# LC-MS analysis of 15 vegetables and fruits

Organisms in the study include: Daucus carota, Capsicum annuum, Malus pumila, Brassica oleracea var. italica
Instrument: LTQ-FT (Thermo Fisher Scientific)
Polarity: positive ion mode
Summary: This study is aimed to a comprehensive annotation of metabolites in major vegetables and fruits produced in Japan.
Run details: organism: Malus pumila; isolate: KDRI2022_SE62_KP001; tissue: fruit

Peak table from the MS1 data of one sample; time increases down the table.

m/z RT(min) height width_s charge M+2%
847.072 0.44 9.7e2 27 - -
614.340 0.73 2.6e3 13 - -
562.952 0.81 1.0e3 15 - -
749.420 0.84 7.3e2 31 - -
670.708 0.96 8.5e2 14 - -
847.073 1.05 7.8e2 18 - -
843.099 1.08 2.0e3 40 - -
959.683 1.14 1.1e3 24 - -
1124.123 1.26 1.0e3 9 - -
748.646 1.29 1.9e3 37 - -
747.091 1.34 2.0e3 23 - -
962.240 1.37 1.6e3 21 - -
751.774 1.37 1.2e3 149 - -
847.056 1.37 1.1e3 26 - -
615.792 1.54 1.5e3 34 - -
670.717 1.67 1.1e3 76 - -
750.207 1.74 2.6e3 27 - -
561.194 1.81 9.1e2 32 - -
613.694 1.85 1.5e3 46 - -
843.099 1.90 2.1e3 42 - -
562.954 1.90 1.1e3 138 - -
839.168 1.98 8.8e2 58 - -
614.339 2.05 2.6e3 13 - -
614.356 2.19 2.5e3 34 - -
959.686 2.19 1.2e3 34 - -
747.093 2.34 2.4e3 118 - -
967.416 2.34 1.6e3 98 - -
677.023 2.61 3.8e3 133 - -
749.430 2.68 7.6e2 20 - -
613.695 2.86 1.5e3 23 - -
839.166 2.89 9.2e2 40 - -
959.683 2.97 1.3e3 92 - -
675.752 3.05 3.3e3 25 - -
610.570 3.05 1.6e3 90 - -
964.831 3.23 1.8e3 41 - -
614.744 3.31 2.9e3 27 - -
677.025 3.38 3.4e3 21 - -
614.345 3.52 2.5e3 26 - -
562.955 3.55 1.0e3 17 - -
674.486 3.66 1.5e3 101 - -
839.168 3.66 1.1e3 35 - -
613.694 3.70 1.7e3 42 - -
610.565 3.70 1.4e3 35 - -
675.754 3.74 3.1e3 17 - -
748.646 3.81 1.8e3 67 - -
750.207 3.88 2.5e3 92 - -
847.080 3.88 9.6e2 20 - -
967.429 3.99 1.3e3 11 - -
846.071 3.99 8.6e2 22 - -
675.753 4.40 3.5e3 25 - -
1127.641 4.48 9.6e2 13 - -
748.647 4.55 2.1e3 38 - -
843.101 4.62 2.1e3 40 - -
959.683 4.74 1.3e3 27 - -
846.071 4.82 9.8e2 35 - -
613.692 5.18 1.1e4 111 - -
847.066 5.18 7.8e3 63 - -
253.085 5.18 7.1e3 34 - -
612.646 5.25 1.6e4 43 - -
674.486 5.25 1.2e4 117 - -
967.416 5.25 9.9e3 129 - -
670.711 5.25 7.5e3 133 - -
750.204 5.33 1.7e4 48 - -
747.090 5.33 1.7e4 173 - -
843.096 5.33 1.5e4 22 - -
172.169 5.33 8.8e3 25 - -
962.247 5.40 1.1e4 61 - -
751.776 5.46 7.4e3 46 - -
199.029 5.53 1.4e4 140 - -
198.185 5.67 2.2e4 257 - -
959.682 5.67 8.3e3 30 - -
250.209 5.67 6.6e3 72 - -
673.222 5.75 2.4e4 83 - -
614.740 5.75 2.3e4 83 - -
183.086 5.75 8.0e3 236 - -
1221.987 5.83 7.5e3 36 - -
1127.644 5.83 6.6e3 30 - -
1124.119 5.89 7.6e3 20 - -
937.849 5.89 7.4e3 37 - -
614.341 6.01 1.7e4 24 - -
748.644 6.08 1.4e4 119 - -
843.095 6.08 1.3e4 20 - -
437.347 6.08 6.0e3 60 - -
846.060 6.15 5.9e3 35 - -
751.772 6.28 6.8e3 43 - -
266.232 6.42 1.0e4 163 - -
843.096 6.55 1.5e4 143 - -
279.158 6.55 6.1e3 166 - -
227.982 6.67 2.2e4 250 - -
249.206 6.73 3.4e4 235 - -
937.854 6.73 5.7e3 39 - -
562.953 6.81 6.8e3 118 - -
287.221 6.88 8.1e3 220 - -
959.666 6.93 7.9e3 23 - -
224.185 6.93 4.1e3 31 - -
839.164 7.00 6.3e3 39 - -
391.283 7.26 3.2e4 256 1 -
1221.962 7.26 5.5e3 43 - -
329.005 7.39 2.6e3 32 - -
1121.998 7.44 7.0e3 35 - -
937.869 7.44 3.8e3 28 - -
204.086 7.59 5.0e3 12 - -
613.690 7.66 9.7e3 51 - -
1124.119 7.80 8.0e3 28 - -
839.171 7.92 6.0e3 19 - -
614.314 8.19 1.6e4 36 - -
674.482 8.19 9.8e3 120 - -
207.159 8.32 1.0e4 245 - -
176.013 8.38 8.4e3 229 - -
195.087 8.44 2.3e4 250 - -
232.980 8.44 4.6e3 29 - -
436.341 8.51 2.4e4 238 - -
204.966 8.58 3.8e3 37 - -
748.644 8.81 1.1e4 62 - -
325.210 9.08 1.0e4 250 - -
274.006 9.15 9.6e3 167 - -
252.216 9.15 4.4e3 37 - -
199.987 10.04 1.5e4 42 - -
227.982 10.04 1.2e4 42 - -
287.221 10.14 7.8e3 38 - -
535.346 10.14 7.2e3 32 - -
828.295 10.19 2.3e4 20 - -
195.087 10.19 2.3e4 60 - -
325.113 10.19 7.2e3 38 - -
1221.976 10.19 6.5e3 25 - -
266.232 10.19 5.4e3 42 - -
391.284 10.25 2.6e4 50 - -
436.341 10.31 2.3e4 38 1 -
198.185 10.31 1.5e4 46 - -
1122.007 10.31 8.4e3 21 - -
182.985 10.37 1.2e4 46 - -
670.716 10.37 7.6e3 25 - -
302.116 10.37 6.9e3 25 - -
207.159 10.37 6.6e3 38 - -
249.206 10.42 2.9e4 57 - -
294.263 10.42 1.3e4 35 - -
392.285 10.42 7.5e3 19 - -
224.011 10.49 9.3e3 46 - -
1100.510 10.83 3.5e4 27 - -
342.861 10.91 3.1e4 22 - -
324.207 11.34 2.6e4 42 - -
611.954 11.67 3.5e4 29 - -
562.072 14.43 3.2e4 27 - -
388.179 14.43 3.0e4 31 - -
295.104 14.54 3.4e4 18 - -
357.139 14.64 3.5e4 42 - -
681.158 14.70 2.4e4 22 - -
738.150 14.74 3.5e4 46 - -
343.122 14.74 3.2e4 46 - -
295.102 14.81 2.4e4 65 - -
217.070 14.94 3.1e4 73 - -
335.036 14.94 3.1e4 149 - -
193.070 14.94 1.7e4 18 - -
703.266 15.00 3.3e4 31 - -
707.219 15.00 3.2e4 16 - -
221.041 15.00 2.2e4 66 - -
235.080 15.06 1.8e4 27 - -
339.050 15.32 3.5e4 114 - -
1120.614 15.32 3.5e4 34 - -
237.097 15.32 2.2e4 57 - -
397.055 15.47 3.4e4 50 - -
314.108 15.47 2.9e4 41 - -
210.060 15.53 3.3e4 31 - -
487.166 15.53 1.2e4 20 - -
391.283 15.59 3.2e4 56 - -
560.323 15.59 2.2e4 47 - -
193.070 15.59 2.2e4 73 - -
751.766 15.68 2.5e4 30 - -
203.051 15.68 1.0e4 26 - -
436.341 15.78 2.2e4 47 - -
475.179 15.98 1.8e4 22 - -
531.062 16.05 2.4e4 52 - -
959.675 16.11 3.3e4 46 - -
436.341 16.38 3.0e4 145 - -
321.961 16.46 2.8e4 67 - -
476.153 16.46 2.1e4 45 - -
530.055 16.46 1.9e4 29 - -
298.061 16.61 1.8e4 61 - -
279.071 16.67 2.0e4 63 - -
847.063 16.74 3.2e4 41 - -
293.008 16.74 2.2e4 59 - -
198.185 16.86 2.4e4 63 - -
327.116 16.91 3.0e4 73 - -
295.102 16.91 3.0e4 55 - -
487.161 16.91 2.3e4 34 - -
839.161 16.98 3.4e4 77 - -
205.089 16.98 3.2e4 58 - -
672.801 16.98 1.7e4 22 - -
345.139 17.17 3.0e4 67 - -
217.070 17.17 2.6e4 41 - -
343.127 17.17 2.0e4 30 - -
308.094 17.30 1.9e4 70 - -
164.063 17.30 1.5e4 60 - -
1120.610 17.46 3.2e4 25 - -
335.038 17.53 1.8e4 34 - -
1124.115 17.59 3.4e4 60 - -
308.089 17.59 1.5e4 26 - -
745.539 17.90 2.7e4 42 - -
205.070 18.10 1.6e4 45 - -
751.769 18.18 2.5e4 31 - -
